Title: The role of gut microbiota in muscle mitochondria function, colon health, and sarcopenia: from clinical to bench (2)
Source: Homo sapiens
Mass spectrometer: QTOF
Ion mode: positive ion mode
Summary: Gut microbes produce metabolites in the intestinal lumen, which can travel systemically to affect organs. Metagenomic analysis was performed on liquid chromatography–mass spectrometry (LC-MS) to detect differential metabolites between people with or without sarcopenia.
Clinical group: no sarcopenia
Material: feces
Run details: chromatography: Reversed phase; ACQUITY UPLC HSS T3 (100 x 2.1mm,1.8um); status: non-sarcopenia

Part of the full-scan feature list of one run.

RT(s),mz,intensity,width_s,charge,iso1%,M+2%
278,816.1,5.5e2,2,-,-,-
278,601.7,4.7e2,3,-,-,-
279,601.4,1.0e3,4,-,-,-
279,814.1,9.9e2,3,-,-,-
279,388.2,8.7e2,4,-,-,-
279,812.8,7.9e2,3,-,-,-
279,812.5,7.1e2,3,-,-,-
279,645.1,3.8e2,2,-,-,-
279,961.1,3.4e2,7,-,-,-
279,339.0,2.9e2,2,-,-,-
279,915.1,1.7e3,7,1,25,-
279,917.0,1.5e3,7,1,51,-
279,617.7,9.5e2,4,-,-,-
279,369.2,8.0e2,3,-,-,-
279,830.8,5.4e2,2,-,-,-
279,619.0,5.2e2,2,-,-,-
279,919.5,4.6e2,6,-,-,-
279,830.5,4.5e2,2,-,-,-
279,920.0,4.4e2,6,-,-,-
279,961.6,4.3e2,7,-,-,-
279,646.7,4.2e2,2,-,-,-
279,925.0,3.9e2,7,-,-,-
279,195.1,3.0e2,7,-,-,-
280,917.5,1.5e3,7,1,24,-
280,615.7,1.0e3,3,-,-,-
280,829.2,9.8e2,3,-,-,-
280,616.0,9.1e2,2,-,-,-
280,827.2,6.6e2,2,-,-,-
280,618.0,6.4e2,3,-,-,-
280,391.2,6.4e2,3,-,-,-
280,843.5,5.5e2,2,-,-,-
280,632.0,5.5e2,5,-,-,-
280,827.8,5.3e2,2,-,-,-
280,200.1,5.1e2,2,-,-,-
280,616.4,5.1e2,2,-,-,-
280,958.6,4.4e2,6,-,-,-
280,925.5,3.9e2,2,-,-,-
280,829.8,3.8e2,2,-,-,-
280,831.1,3.4e2,2,-,-,-
280,634.0,2.7e2,2,-,-,-
280,843.8,7.1e2,2,-,-,-
280,632.4,6.2e2,5,-,-,-
280,842.2,5.4e2,2,-,-,-
280,844.2,5.4e2,2,-,-,-
280,630.4,4.6e2,5,-,-,-
280,841.8,4.6e2,2,-,-,-
280,630.7,4.2e2,5,-,-,-
280,263.0,4.1e2,3,-,-,-
280,158.0,3.9e2,7,-,-,-
281,183.1,1.3e3,2,-,-,-
281,205.1,1.0e3,3,-,-,-
281,937.1,1.0e3,7,-,-,-
281,936.6,9.9e2,6,-,-,-
281,939.0,8.3e2,6,1,55,-
281,939.5,7.1e2,7,-,-,-
281,127.0,4.2e2,3,-,-,-
281,842.5,4.0e2,2,-,-,-
281,155.0,4.8e2,2,-,-,-
282,317.2,8.5e2,6,-,-,-
283,959.1,4.2e2,7,-,-,-
284,591.3,3.9e2,9,-,-,-
285,319.2,3.4e2,4,-,-,-
285,156.0,2.6e2,4,-,-,-
286,647.3,9.5e2,5,1,43,-
286,100.0,3.6e2,19,-,-,-
286,114.9,3.5e2,7,-,-,-
286,475.4,5.0e2,5,-,-,-
287,94.0,3.7e2,18,-,-,-
288,353.2,1.4e3,3,-,-,-
288,641.4,1.3e3,2,-,-,-
288,663.3,1.2e3,2,-,-,-
288,359.1,8.8e2,3,-,-,-
288,196.1,8.2e2,3,-,-,-
288,375.2,3.0e2,2,-,-,-
288,623.3,5.6e2,11,-,-,-
288,309.2,4.3e2,13,-,-,-
290,251.1,2.8e2,4,-,-,-
290,448.3,1.5e3,5,1,29,-
290,130.2,3.3e2,11,-,-,-
291,430.3,1.2e3,6,1,30,-
291,251.2,5.3e2,2,-,-,-
291,309.2,4.9e2,3,-,-,-
291,181.1,4.4e2,23,-,-,-
291,113.1,2.8e2,6,-,-,-
291,211.2,3.8e2,5,-,-,-
291,225.1,3.4e2,5,-,-,-
292,212.1,5.9e2,4,-,-,-
292,261.1,3.3e2,14,-,-,-
292,239.1,2.9e2,4,-,-,-
292,253.1,3.3e2,9,-,-,-
293,81.1,4.1e2,12,-,-,-
293,277.1,3.2e2,3,-,-,-
293,95.1,3.2e2,4,-,-,-
293,336.2,1.3e3,3,-,-,-
293,232.1,9.6e2,3,-,-,-
293,349.2,3.6e2,9,-,-,-
294,357.2,1.9e3,3,1,17,-
294,195.1,7.2e2,14,-,-,-
294,611.3,5.6e2,16,-,-,-
294,317.1,3.8e2,4,-,-,-
